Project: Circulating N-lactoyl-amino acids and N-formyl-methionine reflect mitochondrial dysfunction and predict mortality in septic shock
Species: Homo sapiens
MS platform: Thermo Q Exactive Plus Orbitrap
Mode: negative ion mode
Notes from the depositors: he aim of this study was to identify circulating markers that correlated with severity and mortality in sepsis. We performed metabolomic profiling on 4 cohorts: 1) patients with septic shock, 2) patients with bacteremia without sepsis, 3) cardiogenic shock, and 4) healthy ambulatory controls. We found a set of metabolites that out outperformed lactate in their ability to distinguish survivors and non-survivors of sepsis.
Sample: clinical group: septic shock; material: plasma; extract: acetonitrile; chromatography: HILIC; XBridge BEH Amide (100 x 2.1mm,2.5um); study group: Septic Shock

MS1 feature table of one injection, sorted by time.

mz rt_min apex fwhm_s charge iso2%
282.252 2.57 8.6e4 12 - -
185.082 2.57 8.1e4 14 - -
269.139 2.57 8.0e4 10 - -
122.036 2.57 7.8e4 7 - -
125.900 2.57 7.7e4 8 - -
164.002 2.57 7.1e4 17 - -
121.066 2.57 6.9e4 10 - -
156.001 2.57 6.9e4 17 - -
201.077 2.57 6.7e4 12 - -
514.284 2.57 6.7e4 8 - -
195.066 2.57 6.7e4 8 - -
348.102 2.57 6.6e4 13 - -
187.007 2.57 6.5e4 17 - -
233.103 2.57 6.5e4 8 - -
149.082 2.57 6.5e4 6 - -
474.146 2.57 6.4e4 13 - -
214.108 2.57 6.3e4 8 - -
377.197 2.57 6.0e4 17 - -
180.067 2.57 5.5e4 10 - -
128.072 2.57 5.4e4 15 - -
163.040 2.57 5.3e4 7 - -
202.108 2.59 9.1e5 11 1 -
170.082 2.59 7.6e5 11 - -
206.082 2.59 7.6e5 12 1 -
232.028 2.59 7.1e5 7 - -
89.025 2.59 5.8e5 25 1 -
157.087 2.59 5.5e5 11 1 -
283.264 2.59 5.4e5 11 1 -
223.061 2.59 5.2e5 11 1 -
76.970 2.59 4.8e5 11 - -
192.067 2.59 4.7e5 12 1 -
448.307 2.59 4.3e5 12 1 -
214.094 2.59 3.9e5 8 2 -
331.176 2.59 3.8e5 12 1 -
389.091 2.59 3.0e5 12 1 -
295.112 2.59 2.9e5 10 - -
189.113 2.59 2.9e5 8 - -
185.118 2.59 2.8e5 11 - -
139.007 2.59 2.7e5 10 - -
265.144 2.59 2.6e5 10 - -
127.999 2.59 2.6e5 16 - -
293.176 2.59 2.6e5 11 1 -
88.004 2.59 2.5e5 10 - -
285.207 2.59 2.4e5 13 - -
95.980 2.59 2.3e5 8 - -
232.925 2.59 2.2e5 6 - -
201.113 2.59 2.2e5 11 - -
99.007 2.59 2.2e5 13 - -
387.182 2.59 2.1e5 12 - -
172.098 2.59 2.1e5 12 - -
245.035 2.59 2.0e5 16 - -
197.082 2.59 2.0e5 11 - -
315.041 2.59 1.9e5 13 - -
173.957 2.59 1.9e5 8 - -
199.098 2.59 1.8e5 12 - -
283.191 2.59 1.7e5 11 - -
315.136 2.59 1.5e5 10 - -
369.396 2.59 1.5e5 12 - -
106.059 2.59 1.4e5 12 - -
166.051 2.59 1.3e5 11 - -
195.114 2.59 1.2e5 13 - -
96.978 2.59 1.1e5 12 - -
312.127 2.59 1.1e5 10 - -
482.090 2.59 1.0e5 11 - -
187.061 2.59 1.0e5 12 - -
136.052 2.59 1.0e5 26 - -
499.292 2.59 1.0e5 14 - -
507.223 2.59 9.7e4 12 - -
135.945 2.59 9.2e4 10 - -
199.007 2.59 9.0e4 14 - -
134.973 2.59 8.8e4 11 - -
102.020 2.59 8.5e4 16 - -
349.168 2.59 8.2e4 11 - -
429.213 2.59 8.2e4 12 - -
229.145 2.59 7.9e4 10 - -
141.056 2.59 7.3e4 13 - -
186.077 2.59 7.1e4 15 - -
215.092 2.59 7.1e4 11 - -
120.012 2.59 7.1e4 11 - -
427.197 2.59 6.9e4 13 - -
465.143 2.59 6.9e4 8 - -
120.016 2.59 6.8e4 6 - -
405.265 2.59 6.4e4 6 - -
114.056 2.59 6.2e4 16 - -
225.113 2.59 6.0e4 16 - -
100.988 2.59 5.9e4 14 - -
268.028 2.59 5.8e4 7 - -
144.066 2.59 5.8e4 6 - -
307.191 2.59 5.7e4 10 - -
108.022 2.59 5.5e4 18 - -
204.971 2.59 5.4e4 6 - -
330.092 2.61 5.5e5 10 1 -
143.108 2.61 5.5e5 6 - -
209.045 2.61 4.8e5 11 - -
143.035 2.61 3.5e5 14 - -
218.031 2.61 3.5e5 14 - -
117.929 2.61 2.6e5 13 - -
118.041 2.61 2.5e5 16 - -
158.950 2.61 2.2e5 11 - -
176.984 2.61 2.1e5 12 - -
208.061 2.61 1.8e5 13 - -
511.218 2.61 1.6e5 13 - -
173.082 2.61 1.6e5 14 - -
730.299 2.61 1.3e5 12 1 -
527.014 2.61 1.3e5 8 - -
214.145 2.61 1.0e5 7 - -
90.010 2.61 1.0e5 13 - -
329.000 2.61 9.3e4 13 - -
369.237 2.61 9.2e4 13 - -
154.051 2.61 9.1e4 13 - -
368.081 2.61 8.7e4 8 - -
317.124 2.61 8.5e4 13 - -
369.083 2.61 7.2e4 12 - -
127.076 2.61 6.9e4 16 - -
189.077 2.61 6.8e4 11 - -
313.119 2.61 6.6e4 6 - -
193.035 2.61 5.9e4 12 - -
187.055 2.61 5.4e4 10 - -
123.045 2.61 4.6e4 18 - -
99.926 2.61 4.4e4 18 - -
253.217 2.61 4.2e4 28 - -
311.169 2.61 4.0e4 10 - -
391.137 2.62 6.4e5 26 1 -
165.092 2.62 4.5e5 25 - -
567.231 2.62 4.4e5 8 1 -
233.039 2.62 4.1e5 11 - -
131.035 2.62 3.4e5 14 - -
157.050 2.62 2.9e5 13 - -
96.009 2.62 2.4e5 33 - -
473.141 2.62 2.4e5 13 - -
112.004 2.62 2.0e5 11 - -
117.050 2.62 1.8e5 10 - -
219.124 2.62 1.7e5 12 - -
159.066 2.62 1.7e5 12 - -
115.944 2.62 1.6e5 11 - -
245.093 2.62 1.6e5 10 - -
138.020 2.62 1.5e5 11 - -
225.077 2.62 1.4e5 12 - -
446.291 2.62 1.3e5 11 - -
200.986 2.62 1.1e5 11 - -
323.019 2.62 9.4e4 12 - -
99.045 2.62 8.4e4 34 - -
241.217 2.62 8.3e4 13 - -
179.071 2.62 7.1e4 13 - -
116.035 2.62 6.8e4 14 - -
154.062 2.62 5.8e4 17 - -
237.061 2.62 5.7e4 14 - -
223.098 2.62 5.0e4 11 - -
451.159 2.64 9.3e5 35 1 -
318.101 2.64 6.1e5 13 1 -
777.273 2.64 3.4e5 28 1 -
547.203 2.64 3.1e5 7 - -
92.023 2.64 3.0e5 10 - -
114.020 2.64 2.9e5 23 - -
137.036 2.64 2.9e5 11 - -
71.014 2.64 2.8e5 36 - -
92.291 2.64 2.7e5 18 - -
368.915 2.64 2.6e5 10 - -
369.390 2.64 2.1e5 13 - -
180.034 2.64 1.7e5 11 - -
467.133 2.64 1.4e5 33 - -
444.135 2.64 1.3e5 10 - -
370.178 2.64 1.2e5 16 - -
167.108 2.64 1.0e5 29 - -
783.282 2.64 8.5e4 14 - -
219.037 2.64 8.4e4 14 - -
167.035 2.64 7.4e4 22 - -
171.086 2.64 7.2e4 12 - -
553.223 2.64 6.8e4 10 - -
105.019 2.64 6.5e4 13 - -
92.542 2.64 5.2e4 8 - -
449.113 2.64 4.9e4 13 - -
135.030 2.64 4.8e4 6 - -
192.115 2.66 1.9e5 17 - -
87.013 2.66 1.5e5 12 - -
125.900 2.66 9.8e4 5 - -
659.384 2.66 8.1e4 18 - -
858.287 2.66 7.7e4 11 - -
349.243 2.66 7.2e4 18 - -
242.985 2.66 5.3e4 38 - -
210.044 2.68 6.9e5 10 1 -
87.012 2.68 3.6e5 10 - -
213.017 2.68 2.2e5 14 - -
369.194 2.68 1.6e5 16 - -
737.303 2.68 1.3e5 13 1 -
845.283 2.68 1.0e5 17 - -
250.108 2.68 9.5e4 11 - -
87.014 2.68 8.1e4 11 - -
434.143 2.68 8.0e4 18 - -
185.068 2.68 7.7e4 11 - -
265.057 2.68 7.1e4 13 - -
158.046 2.68 6.7e4 16 - -
87.019 2.68 6.6e4 8 - -
875.194 2.68 5.3e4 16 - -
85.004 2.70 9.2e5 8 - -
82.149 2.70 4.4e5 16 - -
117.060 2.70 2.6e5 25 - -
90.016 2.70 2.0e5 7 - -
82.261 2.70 1.7e5 14 - -
570.342 2.70 1.3e5 25 - -
